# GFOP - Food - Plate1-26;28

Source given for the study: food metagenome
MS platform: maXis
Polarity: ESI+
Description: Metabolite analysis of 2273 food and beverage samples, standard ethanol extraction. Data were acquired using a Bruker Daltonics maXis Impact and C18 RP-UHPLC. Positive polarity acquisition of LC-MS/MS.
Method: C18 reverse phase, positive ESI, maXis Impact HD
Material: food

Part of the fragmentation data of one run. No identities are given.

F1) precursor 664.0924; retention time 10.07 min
"m/z","RA"
"664.0865","100"
"661.4395","27"
"661.9398","25"
"662.4270","23"
"365.0974","16"
"89.0596","10"
"291.2266","8"
"141.1582","8"
"622.0244","7"

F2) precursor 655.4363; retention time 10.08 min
"m/z","RA"
"655.4338","100"
"133.0848","6"
"365.0987","6"
"338.0949","5"
"389.2081","5"
"141.1597","5"
"117.0890","5"
"250.1792","4"

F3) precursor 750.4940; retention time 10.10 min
"m/z","RA"
"750.4967","100"
"709.3665","25"
"711.3665","17"
"577.5067","15"
"335.2515","15"
"309.2346","15"
"710.3706","13"
"575.4938","8"
"712.3703","6"
"587.4564","5"
"148.9956","5"
"184.0702","4"
"693.4326","4"
"117.0897","4"

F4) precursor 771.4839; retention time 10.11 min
"m/z","RA"
"771.4848","100"
"493.2654","11"
"184.0695","6"
"519.2817","4"
"631.5550","3"
"194.9981","3"
"520.2866","2"
"494.2704","2"
"365.1015","1"
"769.4812","1"
"491.2486","1"
"310.2415","1"
"632.5612","1"
"309.2352","1"

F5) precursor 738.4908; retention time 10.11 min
"m/z","RA"
"597.4748","100"
"598.4787","44"
"306.2724","17"
"599.4845","11"
"337.2666","7"
"263.2332","4"
"304.2602","4"
"121.0991","4"
"175.1457","3"
"738.4930","3"
"261.2125","3"
"335.2577","3"
"109.0984","3"
"600.4977","3"

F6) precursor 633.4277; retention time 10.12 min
"m/z","RA"
"633.4258","100"
"630.3968","12"
"630.0667","5"
"630.7328","5"
"365.0943","4"
"133.0808","4"
"117.0924","3"

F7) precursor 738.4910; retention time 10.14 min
"m/z","RA"
"597.4752","100"
"598.4792","42"
"306.2702","20"
"599.4818","9"
"337.2686","8"
"135.1143","5"
"263.2307","5"
"304.2591","5"
"121.0989","5"
"338.2679","4"
"601.5081","3"
"141.1591","3"
"736.4802","3"
"184.0716","3"

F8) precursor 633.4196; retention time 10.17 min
"m/z","RA"
"633.4232","100"
"630.0625","10"
"631.8842","9"
"365.0947","7"
"144.0741","6"
"177.1037","6"
"133.0857","5"
"630.4110","5"

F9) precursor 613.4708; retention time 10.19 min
"m/z","RA"
"613.4705","100"
"611.4119","54"
"611.9134","42"
"335.2508","38"
"261.2160","23"
"595.4609","15"
"337.2672","15"
"259.1993","14"
"135.1135","14"
"109.0992","12"
"147.1130","11"
"173.1294","11"
"133.0980","11"
"121.0983","10"

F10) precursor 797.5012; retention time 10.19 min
"m/z","RA"
"797.5010","100"
"519.2827","18"
"520.2845","5"
"335.2506","3"
"184.0699","2"
"521.2915","1"
"336.2528","1"
"497.2980","1"
"795.0116","1"
"794.5006","1"
"795.5144","1"
"337.2563","1"
"659.5813","1"

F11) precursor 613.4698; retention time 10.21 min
"m/z","RA"
"611.4107","100"
"611.9130","66"
"613.4683","26"
"335.2509","9"
"595.4665","4"
"337.2684","4"
"163.1425","4"
"261.2162","4"
"95.0841","4"
"109.0984","4"
"135.1126","4"
"161.1296","3"
"336.2537","3"
"107.0831","3"

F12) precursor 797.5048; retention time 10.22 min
"m/z","RA"
"797.5014","100"
"519.2828","18"
"184.0672","9"
"520.2853","6"
"794.4857","5"
"795.4999","4"
"365.1032","3"
"89.0584","3"
"659.5851","3"
"657.5765","3"
"194.9989","2"
"335.2477","2"
"743.1405","2"
"141.1601","2"

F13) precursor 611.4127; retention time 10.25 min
"m/z","RA"
"611.4092","100"
"609.8801","3"
"173.1489","2"
"141.1574","2"
"124.0776","1"
"115.1082","1"
"609.3353","1"

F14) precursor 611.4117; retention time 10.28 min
"m/z","RA"
"611.4114","100"
"133.0826","4"
"609.3405","3"
"373.2115","3"
"177.1046","3"
"609.8691","3"
"337.2685","3"

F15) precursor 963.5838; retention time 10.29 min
"m/z","RA"
"963.5818","100"
"683.3454","5"
"338.2725","2"
"337.2658","2"
"684.3566","1"
"618.5049","1"
"600.4935","1"
"801.5335","1"

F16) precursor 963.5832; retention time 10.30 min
"m/z","RA"
"963.5839","100"
"683.3506","5"
"337.2671","2"
"338.2721","2"
"684.3476","2"
"600.5013","1"
"801.5435","1"
"618.5062","1"
"339.2800","1"

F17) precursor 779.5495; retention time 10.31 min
"m/z","RA"
"337.2676","100"
"184.0706","41"
"338.2708","25"
"776.4970","24"
"599.4926","20"
"776.8331","19"
"776.1559","17"
"617.5057","16"
"777.1631","10"
"618.5084","9"
"600.4969","9"
"339.2822","8"
"335.2537","6"
"263.2295","6"

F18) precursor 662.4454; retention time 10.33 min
"m/z","RA"
"662.4456","100"
"141.1621","7"
"365.1057","4"
"133.0855","4"
"175.1249","4"

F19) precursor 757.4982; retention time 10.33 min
"m/z","RA"
"757.4987","100"
"184.0695","58"
"631.5570","8"
"755.4462","8"
"133.0815","4"
"337.2677","4"
"632.5640","3"
"365.0964","3"
"733.9733","3"
"575.4916","3"
"141.1625","2"
"533.3210","2"
"166.0863","2"
"703.1136","2"

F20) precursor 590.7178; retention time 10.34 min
"m/z","RA"
"590.7128","100"
"365.0974","21"
"588.1143","11"
"109.1009","9"
"588.3673","9"
"133.0815","7"
"177.1095","6"
"587.8660","6"

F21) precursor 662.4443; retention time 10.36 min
"m/z","RA"
"662.4429","100"
"365.1015","8"
"177.1090","5"
"133.0840","5"
"228.1654","4"
"141.1600","3"
"117.0889","3"
"447.2391","3"

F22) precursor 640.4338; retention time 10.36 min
"m/z","RA"
"640.4314","100"
"133.0843","7"
"365.0995","4"
"191.1274","4"
"117.0875","4"
"203.0441","3"
"177.1079","3"

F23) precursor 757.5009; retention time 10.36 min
"m/z","RA"
"757.5024","100"
"184.0697","65"
"631.5528","10"
"755.4338","8"
"632.5579","6"
"365.0955","6"
"575.4962","5"
"117.0884","4"
"733.9713","3"
"417.2423","3"
"177.1075","3"
"141.1622","3"
"592.4822","3"
"754.4572","2"

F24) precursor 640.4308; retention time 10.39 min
"m/z","RA"
"640.4318","100"
"133.0850","6"
"177.1088","4"
"85.1003","3"
"621.4060","2"
"365.0975","2"
"301.2076","2"
"89.0597","2"
"203.0458","2"

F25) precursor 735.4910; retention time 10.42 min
"m/z","RA"
"735.4872","100"
"732.4666","51"
"732.1304","43"
"732.8034","35"
"733.1384","16"
"133.0829","7"
"597.4758","5"
"306.2766","5"
"733.4570","4"
"598.4835","4"
"331.2009","4"
"184.0695","4"
"141.1613","4"
"732.7399","3"

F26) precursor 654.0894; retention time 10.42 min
"m/z","RA"
"654.0858","100"
"634.6036","21"
"337.0975","13"
"280.2579","11"
"298.2695","10"
"354.3708","8"
"262.2478","7"
"316.2763","6"
"616.5977","6"
"117.0885","5"
"338.0987","5"

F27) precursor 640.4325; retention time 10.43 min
"m/z","RA"
"640.4299","100"
"117.0880","3"
"133.0859","2"
"177.1102","1"
"203.0493","1"
"621.4070","1"
"85.0995","1"
"89.0572","1"

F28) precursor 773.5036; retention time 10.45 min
"m/z","RA"
"773.5020","100"
"631.5546","26"
"632.5557","11"
"194.9995","10"
"493.2628","9"
"184.0691","8"
"633.5659","6"
"521.2966","6"
"309.2372","3"
"771.5015","3"
"417.2368","3"
"577.5161","3"
"365.0959","3"
"717.7903","3"

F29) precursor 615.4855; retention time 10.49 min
"m/z","RA"
"615.4852","100"
"337.2667","41"
"335.2499","25"
"261.2154","18"
"597.4779","16"
"121.0994","11"
"598.4789","10"
"109.0983","9"
"259.2003","8"
"541.4556","7"
"523.4426","7"
"338.2747","7"
"149.1307","6"
"95.0843","6"

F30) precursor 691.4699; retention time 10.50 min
"m/z","RA"
"691.4622","100"
"688.4412","66"
"688.1116","39"
"688.7733","35"
"689.1121","22"
"689.4449","11"
"575.4905","5"
"547.4625","4"
"177.1148","4"
"597.4646","4"
"89.0571","3"
"573.4673","3"
"141.1572","3"
"272.1887","3"

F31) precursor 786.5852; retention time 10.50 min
"m/z","RA"
"184.0698","100"
"185.0734","5"

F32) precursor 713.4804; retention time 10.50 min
"m/z","RA"
"713.4750","100"
"711.4180","23"
"575.4940","10"
"279.1984","7"
"133.0888","5"
"589.4655","5"
"199.0902","5"
"654.4236","4"
"141.1622","4"
"573.4790","4"
"177.1102","4"
"124.0758","4"
"144.0755","4"
"277.2111","3"

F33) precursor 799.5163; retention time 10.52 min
"m/z","RA"
"799.5184","100"
"521.2982","10"
"519.2841","8"
"520.2845","3"
"522.3040","2"
"795.8382","2"
"796.1736","2"
"337.2623","2"
"336.2518","1"
"335.2487","1"
"338.2714","1"
"184.0681","1"
"141.1625","1"
"796.5073","1"

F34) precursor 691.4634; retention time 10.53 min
"m/z","RA"
"691.4654","100"
"688.4422","63"
"688.7763","41"
"688.1100","38"
"689.1141","14"
"689.4433","6"
"141.1618","6"
"117.0893","5"
"365.0967","5"
"575.4920","5"
"597.4788","4"
"279.1955","4"
"133.0820","3"
"547.4552","3"

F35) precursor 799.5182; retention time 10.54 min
"m/z","RA"
"799.5195","100"
"521.2979","14"
"519.2834","11"
"795.8365","9"
"796.1746","8"
"796.5093","7"
"184.0693","6"
"520.2908","5"
"365.0979","4"
"141.1620","4"
"796.8354","3"
"335.2523","3"
"659.5922","3"
"117.0883","3"

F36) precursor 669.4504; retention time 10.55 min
"m/z","RA"
"669.4529","100"
"667.3912","28"
"133.0833","15"
"575.4928","7"
"573.4772","7"
"89.0580","6"
"545.4433","6"
"85.0995","5"
"141.1599","4"
"155.0075","4"
"317.1845","4"
"102.0648","4"
"652.6097","3"
"151.0816","3"

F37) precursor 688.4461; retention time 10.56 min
"m/z","RA"
"688.4418","100"
"133.0823","8"
"365.1013","8"
"685.4356","7"
"575.4805","6"
"177.1110","6"
"547.4550","5"
"85.0985","5"
"175.1295","5"
"71.0871","4"
"203.0535","4"
"117.0885","4"
"686.4081","4"

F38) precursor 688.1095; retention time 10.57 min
"m/z","RA"
"688.1082","100"
"365.0958","9"
"133.0817","8"
"575.4883","8"
"117.0883","7"
"679.4376","7"

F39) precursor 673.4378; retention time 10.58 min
"m/z","RA"
"669.9521","100"
"673.4304","79"
"670.4542","52"
"670.9555","19"
"575.4930","16"
"576.4958","15"
"671.4543","9"
"573.4783","9"
"545.4492","8"
"669.4477","7"
"365.1023","7"
"133.0799","7"
"261.2167","6"
"577.5115","6"

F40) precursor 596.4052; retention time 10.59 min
"m/z","RA"
"596.4061","100"
"308.2448","29"
"337.2661","27"
"173.1309","24"
"313.2674","23"
"159.1141","13"
"314.2692","13"
"209.1242","12"
"157.0999","11"
"171.1109","11"
"197.1278","10"
"575.4935","9"
"183.1166","9"
"89.0599","9"

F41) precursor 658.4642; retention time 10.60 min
"m/z","RA"
"133.0838","100"
"358.3094","59"
"365.1001","57"
"115.1090","46"
"384.3170","45"
"141.1583","43"
"151.0828","41"
"655.4340","32"
"173.1511","28"
"166.0856","26"
"199.2019","25"
"177.1050","24"
"403.2231","24"
"146.0946","23"

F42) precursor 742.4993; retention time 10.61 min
"m/z","RA"
"742.4977","100"
"337.2657","10"
"306.2730","10"
"688.4470","9"
"365.0975","7"
"599.4890","7"
"141.1605","5"
"688.0973","5"
"307.2797","5"
"85.1019","5"
"89.0588","5"
"194.9975","5"
"133.0805","4"
"688.7785","4"

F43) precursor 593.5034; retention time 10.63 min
"m/z","RA"
"313.2673","100"
"337.2667","77"
"575.4912","24"
"314.2705","23"
"338.2704","21"
"576.4944","11"
"263.2323","10"
"245.2217","7"
"109.0986","7"
"239.2324","7"
"95.0836","6"
"123.1144","5"
"85.1003","3"
"147.1118","3"

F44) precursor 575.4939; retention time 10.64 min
"m/z","RA"
"575.4885","100"
"239.2306","28"
"123.1153","20"
"95.0854","18"
"313.2797","18"
"573.4907","18"
"121.0965","17"
"149.1317","14"
"296.2471","14"

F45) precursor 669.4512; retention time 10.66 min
"m/z","RA"
"669.4520","100"
"667.3910","11"
"545.4507","4"
"575.4933","3"
"117.0894","2"
"573.4767","2"
"173.1514","2"
"371.2400","2"
"257.1870","2"
"621.4058","1"

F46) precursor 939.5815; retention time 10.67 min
"m/z","RA"
"939.5836","100"
"860.0660","8"
"859.5828","6"
"337.2650","5"
"365.1017","5"
"860.5677","4"

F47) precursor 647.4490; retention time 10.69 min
"m/z","RA"
"647.4404","100"
"644.4177","96"
"644.0815","68"
"644.7497","51"
"645.0853","35"
"117.0870","9"
"645.4260","8"
"133.0823","7"
"177.1082","6"

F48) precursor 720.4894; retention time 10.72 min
"m/z","RA"
"720.4861","100"
"148.9952","16"
"597.4777","16"
"575.4937","16"
"365.0972","8"
"599.4898","8"
"593.4473","8"
"718.7940","8"
"576.4965","7"
"133.0827","7"
"621.4720","7"
"571.4529","6"
"595.4611","6"
"551.4925","5"

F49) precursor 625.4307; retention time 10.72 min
"m/z","RA"
"622.0175","100"
"623.0207","23"
"539.9966","11"
"477.9811","5"
"558.0059","4"
"625.4263","4"
"475.9870","3"
"393.9652","2"

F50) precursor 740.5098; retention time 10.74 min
"m/z","RA"
"599.4932","100"
"600.4962","50"
"737.1420","17"
"601.4995","12"
"306.2744","11"
"737.4767","11"
"337.2690","11"
"736.8080","10"
"263.2310","7"
"737.8085","5"
"264.2413","3"
"137.1301","2"
"738.1408","2"

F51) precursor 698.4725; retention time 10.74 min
"m/z","RA"
"698.4739","100"
"575.4948","53"
"599.4891","25"
"576.4948","24"
"365.0990","14"
"571.4594","14"
"573.4788","11"
"183.0367","9"
"577.5060","9"
"597.4802","8"
"601.5068","7"
"155.0077","7"
"177.1110","7"
"141.1625","7"

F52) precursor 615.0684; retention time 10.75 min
"m/z","RA"
"615.0658","100"
"133.0835","12"
"365.0946","12"
"141.1612","8"
"611.8901","8"
"177.1102","7"
"117.0891","6"
"612.3848","6"
"331.2043","5"

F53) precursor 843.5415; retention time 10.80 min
"m/z","RA"
"843.5421","100"
"475.2773","6"
"617.5120","4"
"87.0427","3"
"200.1172","3"
"591.3694","3"
"533.3173","3"
"649.4022","3"
"765.4844","3"
"417.2403","3"
"820.5457","2"
"707.4480","2"
"821.0444","2"
"338.2731","2"

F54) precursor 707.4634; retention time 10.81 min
"m/z","RA"
"707.4561","100"
"365.0988","27"
"203.0493","9"
"579.5277","8"
"141.1617","8"
"705.4641","7"
"133.0860","7"
"117.0907","6"
"705.9603","6"
"177.1125","6"
"431.2594","6"
"99.1154","6"
"453.3509","6"

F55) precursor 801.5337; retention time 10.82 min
"m/z","RA"
"801.5368","100"
"521.3018","14"
"522.3052","3"
"337.2671","2"
"799.4660","1"
"338.2718","1"
"499.3135","1"
"523.3058","1"
"339.2672","1"

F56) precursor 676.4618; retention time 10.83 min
"m/z","RA"
"676.4633","100"
"575.4951","14"
"576.4950","7"
"577.5074","6"
"673.4341","5"
"117.0895","4"
"155.0061","4"
"133.0864","4"
"177.1166","3"

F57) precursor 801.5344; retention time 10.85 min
"m/z","RA"
"801.5361","100"
"521.3004","19"
"522.3069","4"
"799.4695","3"
"337.2681","2"
"338.2732","1"
"523.3062","1"
"499.3238","1"
"263.2303","1"
"133.0802","1"
"339.2736","1"
"500.3285","1"
"521.2099","1"
"184.0701","1"

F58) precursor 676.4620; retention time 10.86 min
"m/z","RA"
"676.4628","100"
"575.4949","9"
"576.5020","6"
"109.1018","4"
"117.0870","4"
"141.1607","3"
"133.0838","3"
"417.2425","3"
"577.5067","3"
"203.0513","3"
"233.1730","3"
"198.1358","3"
"313.2611","3"
"85.1021","3"

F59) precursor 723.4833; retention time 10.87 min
"m/z","RA"
"597.4775","100"
"598.4791","45"
"148.9935","18"
"723.4835","15"
"183.0383","9"
"599.4855","9"
"337.2709","7"
"335.2530","7"
"317.2419","6"
"263.2322","6"
"261.2173","5"
"595.4655","5"
"720.9977","4"
"121.0984","4"

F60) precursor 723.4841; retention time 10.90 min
"m/z","RA"
"597.4774","100"
"598.4786","41"
"148.9956","27"
"723.4802","13"
"337.2695","10"
"575.4923","9"
"263.2345","8"
"599.4861","7"
"183.0391","7"
"109.0992","7"
"261.2197","6"
"721.4681","6"
"95.0841","6"
"467.2422","5"
